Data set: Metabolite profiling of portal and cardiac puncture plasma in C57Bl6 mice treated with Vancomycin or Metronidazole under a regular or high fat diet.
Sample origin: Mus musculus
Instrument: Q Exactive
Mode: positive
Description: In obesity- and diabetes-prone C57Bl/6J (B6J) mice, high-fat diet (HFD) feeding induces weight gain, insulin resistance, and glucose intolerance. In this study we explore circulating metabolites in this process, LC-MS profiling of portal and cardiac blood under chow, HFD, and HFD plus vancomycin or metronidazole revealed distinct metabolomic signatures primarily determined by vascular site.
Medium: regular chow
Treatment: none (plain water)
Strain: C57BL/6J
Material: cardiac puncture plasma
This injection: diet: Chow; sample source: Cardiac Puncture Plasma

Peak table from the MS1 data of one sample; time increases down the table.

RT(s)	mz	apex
512	153.069	8.0e5
512	146.080	4.2e5
512	241.057	3.5e5
512	563.342	2.8e5
512	197.089	2.6e5
512	257.030	2.2e5
512	387.305	1.8e5
512	217.103	1.7e5
513	181.987	2.7e5
515	288.103	3.9e5
515	144.555	2.5e5
515	194.095	2.1e5
515	343.085	1.3e6
515	327.111	1.1e6
515	125.985	3.9e5
515	148.096	3.5e5
515	174.580	1.7e5
515	154.067	3.4e5
517	110.008	4.0e5
517	198.086	3.2e5
517	173.077	2.8e5
517	169.045	6.1e5
517	160.096	2.7e5
517	221.168	1.4e6
517	255.089	3.8e5
517	94.044	2.2e5
517	441.329	1.6e5
518	216.062	5.5e5
518	112.006	4.5e5
518	262.126	2.3e5
519	245.159	3.2e5
519	112.006	1.0e6
519	253.182	2.8e5
519	126.054	1.8e5
520	584.352	1.5e6
520	82.537	6.0e5
520	170.048	2.1e5
520	100.024	1.7e5
520	261.142	2.0e5
520	130.016	1.6e6
520	171.042	8.3e5
520	256.211	6.9e5
520	355.977	3.5e5
520	177.995	2.7e5
520	94.546	2.4e5
521	114.558	6.6e5
521	378.993	2.1e5
521	223.987	1.1e6
521	123.040	7.0e5
521	291.974	5.9e5
521	144.981	5.2e5
521	85.027	3.1e5
521	337.966	2.1e5
521	188.021	1.8e5
521	309.972	1.7e5
521	95.043	5.4e5
521	82.013	4.8e5
521	284.206	3.9e5
521	152.032	2.8e5
521	141.050	2.2e5
521	356.978	1.6e5
522	146.029	7.1e5
522	268.958	4.1e5
522	91.542	2.0e5
522	73.531	1.8e5
522	160.132	2.2e6
522	153.038	8.3e5
522	152.038	2.2e6
522	244.211	1.9e6
522	205.119	1.0e6
522	94.545	4.4e5
522	94.546	3.2e5
522	102.090	1.7e5
522	203.006	1.6e5
522	82.537	9.5e5
522	130.085	7.3e5
522	276.117	4.8e5
522	205.116	2.8e5
522	155.029	2.2e5
522	100.111	2.0e5
523	103.050	1.9e5
523	85.028	8.5e5
523	640.598	1.7e5
523	205.120	1.6e6
523	562.840	2.9e5
523	145.049	8.4e5
523	407.235	2.5e5
524	226.103	9.5e5
524	85.028	8.7e5
524	100.111	2.5e5
524	167.031	1.8e5
524	242.077	1.6e5
525	129.065	5.9e5
525	144.101	1.8e5
525	204.134	2.2e6
525	217.103	2.2e5
526	248.147	9.1e5
526	272.206	2.3e5
526	146.979	3.8e5
526	84.959	1.6e5
